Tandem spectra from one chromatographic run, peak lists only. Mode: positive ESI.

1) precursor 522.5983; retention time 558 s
97.100:4 405.370:3 407.314:3 469.396:4 522.597:100

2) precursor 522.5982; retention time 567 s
123.039:3 184.886:3 200.950:4 298.350:3 520.408:3 522.597:100

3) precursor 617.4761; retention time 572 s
329.242:24 330.245:27 331.248:5 337.235:6 339.250:6 455.990:4 477.990:6 540.006:13 615.457:25 617.475:100

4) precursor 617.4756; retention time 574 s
329.244:8 330.246:9 337.233:5 339.251:8 475.990:3 477.990:5 540.006:15 558.018:5 615.459:8 617.476:100

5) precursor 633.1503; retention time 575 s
137.057:3 223.063:3 225.067:2 287.009:3 300.063:2 329.247:3 356.069:3 357.070:5 631.479:3 633.151:100

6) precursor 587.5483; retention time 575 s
123.040:6 177.087:4 184.887:9 237.112:5 256.825:4 299.139:98 300.142:24 347.780:4 558.023:4 587.549:100

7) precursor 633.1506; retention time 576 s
267.118:3 270.001:4 356.073:3 357.069:3 631.438:4 633.151:100

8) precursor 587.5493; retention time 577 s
175.030:4 184.889:6 185.892:5 242.845:4 255.154:4 299.138:100 300.143:24 301.144:4 339.250:3 587.549:96

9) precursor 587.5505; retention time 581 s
299.142:14 300.137:6 587.552:100

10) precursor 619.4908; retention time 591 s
331.952:15 339.249:36 393.971:28 415.972:14 455.988:23 475.994:30 477.989:42 540.005:100 558.019:44 619.491:37

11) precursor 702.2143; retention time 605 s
223.062:44 281.054:27 285.009:29 299.061:44 355.069:100 356.069:36 357.068:22 359.027:28 371.098:27 429.088:33

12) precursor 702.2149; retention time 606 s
223.062:50 285.010:52 299.065:24 341.019:21 355.069:100 356.068:49 357.068:31 359.032:39 371.102:37 429.089:37

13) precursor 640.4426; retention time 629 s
80.946:7 123.040:6 184.887:7 190.900:7 211.087:7 283.265:23 284.812:10 311.296:14 638.602:8 640.446:100

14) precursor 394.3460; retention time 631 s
134.095:9 184.888:9 209.082:5 322.251:10 323.257:8 394.347:100

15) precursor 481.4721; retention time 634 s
198.185:23 225.230:9 226.216:100 227.219:21 243.243:12 281.295:14 282.279:80 283.282:17 299.303:14 310.312:9

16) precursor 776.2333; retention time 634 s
223.062:29 281.050:16 285.007:15 297.084:16 299.065:40 355.069:100 356.070:23 359.027:32 371.105:31 429.087:22

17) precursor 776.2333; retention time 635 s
223.062:34 285.007:36 299.060:24 300.065:22 355.069:100 356.073:42 357.071:22 359.025:27 371.100:21 429.087:21

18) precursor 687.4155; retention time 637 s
184.890:5 190.904:12 685.437:37 685.522:8 685.573:6 687.419:100

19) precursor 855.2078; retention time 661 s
223.062:7 281.048:6 285.012:5 355.072:14 356.067:13 357.067:18 359.028:5 371.099:7 373.095:13 855.207:100

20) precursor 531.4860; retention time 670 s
107.965:3 123.042:3 179.105:2 181.082:2 209.079:2 267.121:2 336.803:2 529.363:2 529.415:3 531.486:100

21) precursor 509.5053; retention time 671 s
226.217:27 254.247:100 255.249:21 271.272:13 281.296:15 282.279:97 283.284:20 299.307:12 310.310:22 507.331:9

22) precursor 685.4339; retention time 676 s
177.087:8 179.064:8 209.077:9 237.112:7 293.134:8 295.157:9 647.353:7 683.438:14 683.571:8 685.435:100

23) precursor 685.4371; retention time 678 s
183.065:5 197.081:5 211.096:4 253.105:4 271.115:5 295.151:5 367.199:5 399.197:4 683.465:6 685.436:100

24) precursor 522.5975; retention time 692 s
80.947:4 132.985:4 268.260:5 277.144:4 293.141:6 337.170:5 519.257:4 520.260:4 520.310:4 522.597:100

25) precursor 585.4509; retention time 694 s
80.947:7 137.055:4 151.071:4 181.084:3 193.085:3 209.077:4 223.092:5 255.231:4 529.395:4 585.451:100

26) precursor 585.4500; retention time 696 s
80.947:10 82.944:6 140.905:6 181.083:8 197.074:7 223.092:8 529.396:6 583.317:7 583.387:8 585.450:100

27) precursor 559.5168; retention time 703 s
80.947:4 123.039:6 132.986:5 161.018:4 184.890:4 197.081:4 209.076:4 557.453:4 557.503:12 559.517:100

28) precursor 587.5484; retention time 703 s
80.947:13 123.042:14 137.055:13 195.099:10 197.076:6 295.155:7 527.393:6 585.446:11 585.514:11 587.548:100

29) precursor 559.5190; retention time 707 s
90.976:4 123.042:11 137.057:4 177.088:6 181.084:6 195.096:5 197.082:6 557.443:4 557.504:8 559.517:100

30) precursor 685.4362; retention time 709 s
123.040:3 193.083:3 198.084:2 237.109:3 253.103:3 297.133:3 311.147:5 353.192:3 683.564:3 685.436:100

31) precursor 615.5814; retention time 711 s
80.947:1 123.040:2 158.963:1 181.084:2 217.043:1 295.152:2 311.140:2 613.495:1 613.551:6 615.580:100

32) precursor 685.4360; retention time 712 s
177.086:1 311.144:1 683.437:1 683.592:1 685.436:100

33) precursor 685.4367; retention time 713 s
685.436:100

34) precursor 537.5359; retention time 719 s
281.294:18 282.279:100 283.282:18 299.305:21 300.307:3

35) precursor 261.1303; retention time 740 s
161.095:6 179.104:3 259.114:4 261.130:100

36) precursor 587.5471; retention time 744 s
90.976:9 123.041:11 132.987:6 158.964:6 209.080:8 216.924:14 226.950:7 585.441:8 585.531:16 587.549:100

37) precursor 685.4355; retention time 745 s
123.042:2 158.962:3 181.082:3 197.077:3 211.093:3 216.919:3 226.948:2 253.105:4 683.437:4 685.435:100

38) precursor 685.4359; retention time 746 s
123.041:2 158.966:3 181.082:3 197.078:2 216.923:3 226.949:4 237.109:3 251.126:3 683.436:3 685.437:100

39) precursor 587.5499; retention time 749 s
137.056:7 158.963:14 181.082:8 197.075:9 216.921:11 226.952:6 295.149:7 323.144:6 585.530:21 587.548:100

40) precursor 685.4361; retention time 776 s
123.038:2 158.962:7 181.083:3 197.079:3 211.092:3 216.920:3 226.952:5 311.140:2 683.427:4 685.436:100

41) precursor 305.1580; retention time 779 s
167.992:5 219.136:5 303.138:11 305.159:100

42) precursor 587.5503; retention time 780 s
90.977:4 137.057:3 165.051:4 181.082:4 216.921:4 217.102:4 267.121:4 585.285:3 585.464:4 587.549:100

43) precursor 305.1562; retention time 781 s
80.946:8 91.054:7 132.984:5 167.993:8 212.235:9 249.107:5 303.137:21 303.312:7 305.156:100

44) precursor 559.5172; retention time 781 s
90.977:5 123.041:4 158.966:4 181.080:3 216.923:4 235.129:3 269.136:4 557.407:4 557.448:3 559.515:100

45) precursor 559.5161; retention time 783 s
80.949:3 123.042:3 158.964:6 209.111:3 217.103:4 235.131:3 237.108:4 557.288:4 557.412:3 559.519:100

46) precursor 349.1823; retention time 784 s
132.989:4 184.890:6 291.119:5 293.139:4 347.168:14 349.180:100

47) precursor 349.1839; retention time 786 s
184.887:8 235.096:4 293.137:9 347.168:15 349.182:100

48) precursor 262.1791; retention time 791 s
105.070:11 133.064:18 136.085:13 147.080:18 161.092:11 164.106:17 179.106:19 189.090:26 220.167:12 262.181:100

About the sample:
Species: Homo sapiens
MS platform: maXis
Preparation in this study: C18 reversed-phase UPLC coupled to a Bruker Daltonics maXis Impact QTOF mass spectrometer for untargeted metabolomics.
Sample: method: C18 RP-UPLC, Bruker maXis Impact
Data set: ONR Fecal match - ONR Plasma match
